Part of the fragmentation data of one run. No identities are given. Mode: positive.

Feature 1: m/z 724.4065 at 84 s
```
- 710.4169 / 100
- 704.4175 / 75
- 184.0731 / 74
- 666.4223 / 60
- 688.4077 / 39
- 706.4158 / 32
- 634.3715 / 9
- 692.4209 / 8
- 674.4050 / 5
- 646.3719 / 5
- 652.3890 / 4
- 646.3953 / 4
- 670.4083 / 4
- 185.0762 / 4
- 664.3750 / 4
- 496.3364 / 4
- 686.4284 / 3
- 652.4127 / 3
```

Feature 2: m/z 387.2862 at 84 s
```
- 387.2894 / 100
- 184.0724 / 37
- 195.0359 / 21
- 59.0659 / 18
- 327.1987 / 13
- 232.1060 / 11
- 193.0174 / 10
- 133.1033 / 8
- 95.0881 / 7
- 159.1216 / 6
- 51.0261 / 4
- 81.0693 / 2
- 56.0538 / 2
- 55.0194 / 2
```

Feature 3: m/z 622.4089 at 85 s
```
- 604.3586 / 100
- 184.0734 / 57
- 474.3591 / 39
- 463.3083 / 7
- 481.3559 / 3
- 387.2917 / 3
```

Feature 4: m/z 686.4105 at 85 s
```
- 686.4036 / 100
- 648.3873 / 90
- 184.0735 / 46
- 604.3596 / 18
- 622.3749 / 18
- 474.3585 / 6
- 622.4099 / 3
```

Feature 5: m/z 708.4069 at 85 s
```
- 708.4114 / 100
- 686.4059 / 56
- 184.0732 / 30
- 648.3894 / 27
- 622.3815 / 5
- 604.3583 / 5
- 650.4011 / 5
- 690.3982 / 3
- 690.4342 / 2
```

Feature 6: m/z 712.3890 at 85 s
```
- 708.4100 / 100
- 184.0732 / 35
- 686.4047 / 23
- 648.3872 / 14
- 654.4039 / 5
- 650.4024 / 5
- 690.4061 / 5
- 694.3942 / 4
- 604.3619 / 3
```

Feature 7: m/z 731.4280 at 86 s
```
- 712.4149 / 100
- 731.4290 / 74
- 708.4053 / 56
- 184.0733 / 35
- 686.4008 / 15
- 648.3958 / 8
- 654.4017 / 7
- 713.4133 / 7
- 713.4497 / 5
- 694.4291 / 5
- 618.3850 / 4
- 653.3279 / 3
```

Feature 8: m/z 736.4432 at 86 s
```
- 736.4363 / 100
- 731.4313 / 39
- 184.0731 / 27
- 712.4199 / 22
- 708.4054 / 16
- 718.4258 / 7
- 678.3977 / 5
- 686.4033 / 3
- 634.4074 / 3
- 713.4141 / 3
- 713.4444 / 2
- 700.4171 / 2
- 719.4237 / 2
- 650.4043 / 2
- 669.4365 / 2
- 718.3945 / 2
- 654.3910 / 2
- 677.3542 / 2
- 553.3476 / 1
- 672.3100 / 1
- 672.3730 / 1
- 671.3500 / 1
- 185.0761 / 1
- 673.3823 / 1
```

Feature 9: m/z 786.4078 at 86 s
```
- 736.4371 / 100
- 184.0737 / 26
- 731.4319 / 20
- 712.4203 / 10
- 718.4199 / 10
- 708.4157 / 7
- 712.3854 / 5
- 768.4638 / 5
- 719.4259 / 4
```

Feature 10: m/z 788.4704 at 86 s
```
- 788.4630 / 100
- 786.4464 / 43
- 736.4377 / 26
- 184.0734 / 15
- 770.4599 / 12
- 730.4312 / 6
- 731.4359 / 4
- 752.4504 / 3
- 770.4022 / 3
- 728.4117 / 2
- 768.4494 / 2
- 718.4092 / 2
- 712.4189 / 2
- 729.3564 / 2
- 727.3593 / 1
- 678.4002 / 1
```

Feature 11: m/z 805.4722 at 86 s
```
- 788.4586 / 100
- 805.4655 / 87
- 184.0740 / 15
- 786.4483 / 13
- 770.4501 / 13
- 787.4598 / 10
- 730.4306 / 6
- 747.4557 / 5
- 752.4492 / 4
- 736.4337 / 4
- 769.4485 / 3
```

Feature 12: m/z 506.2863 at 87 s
```
- 365.2696 / 100
- 506.2921 / 50
- 489.2240 / 19
- 268.0570 / 9
- 306.2831 / 8
- 184.0707 / 6
- 369.1559 / 5
- 249.1151 / 5
- 105.0680 / 4
- 365.2472 / 4
- 364.1173 / 4
- 135.1162 / 3
```

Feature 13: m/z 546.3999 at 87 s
```
- 546.4008 / 100
- 184.0727 / 66
- 365.2682 / 46
- 529.3733 / 35
- 506.2890 / 24
- 403.2332 / 15
- 291.2314 / 13
- 247.2072 / 6
- 528.3466 / 6
- 165.0905 / 5
- 489.2217 / 4
- 506.3618 / 4
- 177.1113 / 4
- 506.1989 / 3
- 133.0878 / 3
- 209.1158 / 3
- 149.0971 / 2
- 544.7110 / 2
- 89.0606 / 2
- 488.2800 / 2
```

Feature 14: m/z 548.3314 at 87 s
```
- 546.3980 / 100
- 184.0733 / 72
- 546.3566 / 61
- 529.3747 / 43
- 548.3345 / 30
- 365.2688 / 22
- 291.2337 / 11
- 506.2880 / 11
- 247.2076 / 8
- 403.2312 / 6
- 165.0902 / 5
- 546.2775 / 4
- 531.3780 / 4
- 506.2608 / 4
- 506.3222 / 4
- 403.2463 / 4
- 313.2743 / 3
- 335.2627 / 3
- 177.1091 / 3
```

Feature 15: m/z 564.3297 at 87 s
```
- 546.3971 / 100
- 546.3601 / 71
- 184.0735 / 52
- 564.3314 / 48
- 529.3746 / 36
- 548.3512 / 31
- 390.2776 / 25
- 365.2678 / 18
- 548.3837 / 15
- 548.2836 / 14
- 548.3266 / 13
- 403.2312 / 12
- 548.4134 / 11
- 531.3870 / 11
- 292.3006 / 10
- 506.2844 / 9
- 195.0342 / 8
- 364.2635 / 8
- 503.1906 / 8
- 506.2979 / 6
- 546.2973 / 5
- 291.2325 / 5
- 528.3469 / 5
- 506.3655 / 5
- 247.2052 / 4
- 548.2492 / 4
- 530.3655 / 4
- 175.0573 / 4
```

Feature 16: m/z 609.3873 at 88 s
```
- 609.3886 / 100
- 184.0732 / 32
- 590.4283 / 21
- 590.3450 / 9
- 573.3987 / 6
- 564.3311 / 5
- 546.3574 / 4
- 548.3368 / 3
- 546.4061 / 3
- 390.2777 / 2
- 449.3315 / 2
- 337.2752 / 2
- 291.2312 / 1
- 247.2050 / 1
```

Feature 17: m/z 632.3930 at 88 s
```
- 609.3874 / 100
- 184.0733 / 39
- 590.4251 / 12
- 590.3457 / 5
- 573.4037 / 4
- 546.4004 / 3
```

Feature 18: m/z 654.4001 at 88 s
```
- 650.4034 / 100
- 654.3964 / 52
- 184.0730 / 48
- 618.3774 / 22
- 496.3444 / 4
- 632.3824 / 3
- 636.3862 / 3
```

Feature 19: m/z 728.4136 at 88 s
```
- 692.4146 / 100
- 728.4182 / 54
- 670.3929 / 28
- 184.0732 / 26
- 674.4027 / 7
- 650.4013 / 7
- 669.3410 / 5
- 654.3956 / 5
- 634.3713 / 4
- 545.3388 / 3
- 618.3775 / 3
```

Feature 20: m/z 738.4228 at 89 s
```
- 738.4229 / 100
- 728.4133 / 64
- 692.4169 / 56
- 184.0729 / 26
- 670.3948 / 15
- 669.3388 / 9
- 680.4106 / 8
- 720.4137 / 6
- 670.4244 / 4
- 545.3381 / 4
- 648.3917 / 3
- 650.3964 / 3
- 545.3583 / 3
- 652.3857 / 3
- 710.4235 / 2
- 674.4047 / 2
- 618.3768 / 2
- 657.3735 / 2
```

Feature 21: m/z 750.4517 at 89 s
```
- 738.4239 / 100
- 692.4125 / 53
- 184.0728 / 51
- 728.4150 / 30
- 732.4348 / 19
- 720.4193 / 11
- 714.4283 / 11
- 680.4064 / 6
- 670.3795 / 6
- 669.3358 / 6
- 670.4086 / 5
- 674.4027 / 3
```

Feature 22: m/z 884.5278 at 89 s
```
- 884.5251 / 100
- 750.4419 / 97
- 184.0731 / 26
- 738.4236 / 22
- 692.4190 / 19
- 866.5203 / 15
- 732.4382 / 9
- 728.4122 / 6
- 674.4075 / 4
- 714.4457 / 4
```

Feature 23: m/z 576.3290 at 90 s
```
- 400.3422 / 100
- 576.3287 / 73
- 364.2619 / 15
- 435.3099 / 13
- 430.4011 / 9
- 213.0761 / 6
- 558.3130 / 6
- 341.2694 / 4
```

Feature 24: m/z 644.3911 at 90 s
```
- 644.3926 / 100
- 576.3309 / 44
- 400.3433 / 36
- 184.0731 / 32
- 364.2614 / 9
- 435.3103 / 9
- 558.3159 / 4
- 213.0760 / 3
- 341.2675 / 3
- 430.4030 / 3
- 626.3630 / 2
- 266.2859 / 2
- 503.3384 / 2
- 478.3337 / 2
- 313.2771 / 2
- 518.2928 / 1
- 430.3188 / 1
```

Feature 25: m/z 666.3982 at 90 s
```
- 666.4037 / 100
- 184.0730 / 31
- 644.3911 / 30
- 576.3315 / 6
- 400.3402 / 4
- 649.3905 / 4
- 648.3944 / 3
- 364.2644 / 1
- 435.3087 / 1
- 664.2952 / 1
```

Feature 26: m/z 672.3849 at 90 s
```
- 672.3852 / 100
- 668.4066 / 51
- 632.3923 / 34
- 666.3948 / 32
- 184.0724 / 23
- 613.3102 / 15
- 489.3175 / 8
- 644.3886 / 3
- 610.3655 / 3
- 650.4048 / 3
- 650.3816 / 2
- 146.9809 / 2
- 483.3666 / 2
- 614.3464 / 2
```

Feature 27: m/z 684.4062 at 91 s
```
- 684.4062 / 100
- 672.3872 / 67
- 184.0723 / 26
- 668.4093 / 16
- 613.3100 / 14
- 666.4012 / 13
- 594.3760 / 11
- 632.3945 / 10
- 489.3186 / 9
- 668.3445 / 3
- 644.3851 / 2
```

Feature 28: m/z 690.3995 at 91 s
```
- 690.4019 / 100
- 684.4070 / 84
- 184.0734 / 32
- 672.3856 / 29
- 594.3768 / 10
- 496.3414 / 6
- 666.4001 / 6
- 613.3086 / 6
- 632.3926 / 5
- 668.4050 / 4
- 489.3165 / 4
```

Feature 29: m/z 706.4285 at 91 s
```
- 706.4269 / 100
- 690.4007 / 25
- 184.0728 / 24
- 684.4068 / 11
- 688.4153 / 10
- 672.3839 / 5
- 670.4065 / 4
- 648.3884 / 2
- 632.3943 / 2
- 496.3416 / 2
- 631.3231 / 1
- 594.3751 / 1
- 609.3973 / 1
- 507.3283 / 1
- 620.3967 / 1
- 565.3860 / 1
- 704.1967 / 1
```

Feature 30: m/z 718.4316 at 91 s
```
- 718.4294 / 100
- 706.4277 / 26
- 184.0731 / 21
- 700.4341 / 8
- 660.3863 / 4
- 690.4011 / 3
- 688.4172 / 3
- 684.4088 / 1
- 670.4130 / 1
- 648.3805 / 1
```

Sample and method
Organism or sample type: Rattus norvegicus
Preparation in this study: Lipid extraction from supraspinatus muscle.
Run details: setting: left shoulder; time: 0 days after surgery; material: supraspinatus muscle; health: rotator cuff tear
Title: Metabolomics Workbench ST000666 - GNPS - Rat Rotator Cuff Lipidomics
